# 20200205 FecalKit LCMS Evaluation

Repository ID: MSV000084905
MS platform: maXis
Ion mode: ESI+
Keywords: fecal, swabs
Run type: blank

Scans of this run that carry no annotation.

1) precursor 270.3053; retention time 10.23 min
113.0353;3.5
137.0738;4.7
147.0946;4.8
155.0053;3.8
184.1853;3.4
186.2033;8.7
192.1209;5.0
193.0638;3.6
195.0823;4.0
197.0598;9.0
203.0082;3.6
210.1352;5.1
254.2353;10.9
270.3020;100.0

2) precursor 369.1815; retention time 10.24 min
80.9155;14.2
123.0152;40.0
181.0633;13.4
197.0588;12.8
223.0791;15.4
237.0930;30.4
254.0934;12.2
281.1275;14.2
301.0752;14.2
309.1150;11.6
367.1260;15.8
367.1636;78.5
367.2007;38.3
369.1794;100.0

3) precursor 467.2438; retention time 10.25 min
90.9450;20.8
123.0132;44.4
123.0589;22.9
191.0493;21.8
209.0613;22.5
237.0967;55.3
249.0946;25.2
251.0688;23.5
253.0905;17.4
269.1226;20.5
351.9930;18.8
465.1660;23.5
465.2386;100.0
465.3125;27.0

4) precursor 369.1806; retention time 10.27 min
102.9860;11.3
121.0387;7.0
123.0156;16.2
163.0516;7.3
193.0630;12.6
197.0573;13.9
209.0666;10.5
235.0413;7.1
237.0920;9.6
307.1823;11.1
309.1484;6.9
367.1646;54.9
367.2039;19.2
369.1785;100.0

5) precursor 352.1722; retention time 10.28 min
80.9160;27.4
90.9429;69.2
123.0164;100.0
179.0491;49.6
195.0814;28.6
216.9078;61.1
219.0829;28.2
223.0812;27.8
263.1861;24.8
277.1290;29.1
293.1180;47.0
295.1035;46.2
309.0822;27.4
350.1583;29.5

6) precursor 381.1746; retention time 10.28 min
80.9189;12.7
107.9405;22.6
123.0168;21.7
124.0195;15.8
137.0328;12.7
158.9429;24.0
197.0617;22.4
209.0564;15.1
295.0886;11.9
309.1171;12.5
311.1718;13.8
353.1717;12.3
379.1662;44.4
381.1792;100.0

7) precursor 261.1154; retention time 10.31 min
90.9465;6.5
101.0312;4.3
124.0604;5.1
163.0840;4.4
173.0404;5.2
176.9992;3.0
180.8617;3.1
188.0928;3.1
194.0155;3.1
204.9593;4.6
231.0250;4.9
232.0128;2.6
244.0884;4.1
261.1183;100.0

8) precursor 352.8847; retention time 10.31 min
80.9150;19.1
90.9481;65.4
123.0148;46.4
177.0683;27.6
179.0875;19.4
216.9031;28.2
221.0987;19.7
223.0773;18.9
226.9402;21.4
265.1248;19.7
295.1100;27.9
351.1274;21.4
351.1696;100.0
351.2052;64.2

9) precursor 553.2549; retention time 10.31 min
298.3318;5.9
299.3397;3.8
550.6282;100.0
551.2847;5.6
551.6320;41.9

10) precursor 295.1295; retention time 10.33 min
90.9468;99.1
123.0163;23.8
158.9425;100.0
177.0699;7.9
179.0475;7.9
181.0636;9.5
195.0804;22.5
221.0990;10.5
226.9356;38.8
235.1160;22.8
237.0952;42.4
293.1259;27.4
293.1604;35.1
293.1908;10.9

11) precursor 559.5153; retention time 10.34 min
132.9606;7.1
153.0354;9.1
193.0681;6.9
226.9375;7.2
235.1134;8.2
283.2553;7.3
285.1577;8.2
287.1447;6.9
311.1358;10.0
393.1787;7.6
557.2493;12.5
557.3016;15.6
557.3434;9.1
559.5157;100.0

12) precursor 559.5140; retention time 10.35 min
161.0402;4.9
173.0583;4.3
191.0471;5.2
198.9407;6.2
216.9101;6.4
217.1006;4.7
235.0790;6.8
252.0814;4.8
295.1477;5.5
311.2835;6.5
557.2874;10.5
557.5103;8.3
557.6485;9.6
559.5134;100.0

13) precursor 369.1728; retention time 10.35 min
123.0152;38.6
138.0394;21.6
179.0472;14.5
179.0854;15.8
183.0421;13.3
184.9608;14.1
193.0690;13.9
195.0827;14.2
197.0592;16.2
237.0924;24.3
293.1160;13.7
311.1363;12.5
367.1631;100.0
367.2049;38.4

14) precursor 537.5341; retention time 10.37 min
123.0179;20.9
158.9412;30.1
162.9754;19.9
215.0133;23.9
226.9441;37.1
282.2674;100.0
283.2676;22.7
305.1243;20.6
321.1190;20.9
432.2542;16.0
535.2807;35.6
535.3469;21.2
535.3927;16.3
537.5311;51.5

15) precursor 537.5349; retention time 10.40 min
123.0195;9.9
158.9406;14.9
195.0840;11.1
211.0759;10.8
251.0753;10.3
277.1333;12.2
281.2833;48.7
282.2317;15.4
282.2650;100.0
283.2722;21.5
299.2919;24.8
311.1346;9.1
535.3041;12.9
537.5304;63.6

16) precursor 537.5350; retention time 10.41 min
90.9462;10.4
222.0648;9.9
267.1150;8.9
281.2772;24.0
282.2661;100.0
283.2662;32.7
285.1204;8.8
299.2948;34.0
423.1932;10.0
534.3416;11.8
535.2462;12.8
535.2910;8.8
535.3439;12.8
537.5356;68.4

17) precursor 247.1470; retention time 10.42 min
124.0612;100.0
125.0643;13.1
148.0648;4.6
165.0969;2.9
189.0963;3.7
206.1224;5.9

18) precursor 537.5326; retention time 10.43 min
189.0282;9.7
191.0196;7.9
197.0559;7.6
216.9103;8.2
226.9408;9.2
237.1310;8.9
281.2790;20.3
282.2674;100.0
283.2660;23.4
350.1931;8.0
535.2396;11.4
535.3385;11.0
535.3860;18.7
537.5382;39.0

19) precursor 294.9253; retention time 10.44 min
90.9469;100.0
123.0138;32.3
158.9408;74.6
195.0857;30.2
219.0869;19.3
221.1068;22.7
226.9389;22.1
235.1137;18.1
237.0969;28.4
239.0376;17.2
254.2811;14.8
293.1265;56.8
293.1583;70.1
293.1995;51.1

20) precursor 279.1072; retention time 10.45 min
106.9816;6.6
107.9416;10.8
134.0724;6.4
139.0839;7.3
167.9517;8.0
221.0970;15.5
223.0721;13.5
238.8324;7.3
255.9956;6.9
261.0979;6.6
277.0986;7.6
277.1294;11.2
277.1558;17.9
279.1091;100.0

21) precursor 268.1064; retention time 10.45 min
111.0883;59.4
132.9604;56.5
179.0940;60.9
180.0505;53.6
186.2005;69.6
191.1193;63.8
195.0816;100.0
198.9768;81.2
211.0735;65.2
223.1092;65.2
226.2376;60.9
228.9915;53.6
266.1305;53.6
266.1686;98.6

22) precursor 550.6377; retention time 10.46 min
177.0679;10.4
191.0504;9.9
197.0567;7.9
210.1288;8.3
218.9019;8.1
258.9986;9.6
267.0984;12.2
298.3328;100.0
299.3362;16.4
381.1788;9.1
423.1954;10.5
481.2659;14.1
547.4118;8.1
548.5066;8.3

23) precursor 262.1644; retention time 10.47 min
90.9465;57.2
99.0553;40.3
126.0029;50.7
162.9789;65.0
164.0586;45.5
179.0777;45.5
180.8554;93.5
187.0479;40.3
203.0857;46.8
203.1207;39.0
204.0609;52.0
205.0348;75.3
217.0194;48.1
262.1649;100.0

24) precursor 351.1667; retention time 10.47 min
90.9448;11.1
107.9375;10.0
137.0357;12.8
165.0272;10.0
177.0666;9.8
179.0525;18.8
223.0798;11.2
285.1157;8.9
289.1354;10.3
291.2221;11.1
349.1588;21.9
349.1897;39.5
349.2261;14.2
351.1689;100.0

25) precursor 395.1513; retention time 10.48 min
158.9383;27.1
161.0720;15.8
193.0621;14.9
209.0568;11.1
221.1010;12.2
226.9378;19.1
326.1524;12.6
329.1631;13.4
335.1723;10.5
379.3032;12.6
393.1599;19.8
393.1900;40.3
393.2165;100.0
393.2893;21.4

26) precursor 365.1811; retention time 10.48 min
90.9477;20.3
123.0158;27.3
158.9427;23.6
191.0477;13.7
195.0822;10.7
209.0606;14.0
223.1486;11.5
226.9343;19.4
305.1590;17.9
322.9689;11.0
363.1229;10.6
363.1735;35.7
363.2443;15.4
365.1849;100.0

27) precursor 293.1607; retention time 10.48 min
90.9477;100.0
96.9995;22.9
123.0150;34.9
158.9404;98.4
179.0480;79.1
180.0927;22.9
194.1079;22.9
207.0764;28.1
226.9316;88.5
235.0731;50.5
237.0932;83.8
275.1388;23.9
291.1826;31.8
293.1596;93.7

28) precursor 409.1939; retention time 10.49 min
123.0172;47.6
153.0726;20.6
158.9409;24.6
221.0964;25.8
223.0769;21.8
252.1114;27.8
291.1467;30.2
293.1176;40.1
295.1347;34.5
350.1510;25.0
351.1634;35.3
407.1976;100.0
407.2734;26.2
407.3228;21.0

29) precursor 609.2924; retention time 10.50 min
121.0353;28.6
123.0130;74.0
197.0566;32.5
219.1183;45.4
235.1148;35.1
251.1089;47.4
263.1838;37.7
323.1354;31.8
362.9523;32.5
367.1686;51.3
488.9636;30.5
539.3064;31.2
606.7069;51.3
607.3336;100.0

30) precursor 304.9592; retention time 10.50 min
80.9172;35.3
90.9474;100.0
123.0151;45.9
124.0595;45.9
126.9487;36.5
132.0670;44.7
158.9427;36.5
182.0239;37.6
207.0861;44.7
212.2140;45.9
245.0569;43.5
249.1013;47.0
282.9789;44.7
303.2971;64.7

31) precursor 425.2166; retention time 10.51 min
123.0133;50.7
179.0471;62.5
179.0841;86.0
181.0624;75.0
191.0487;61.8
195.0806;50.0
197.0594;78.7
226.9348;59.6
231.0497;50.7
235.1176;79.4
251.0719;69.8
277.1274;54.4
423.1905;100.0
423.2171;89.0
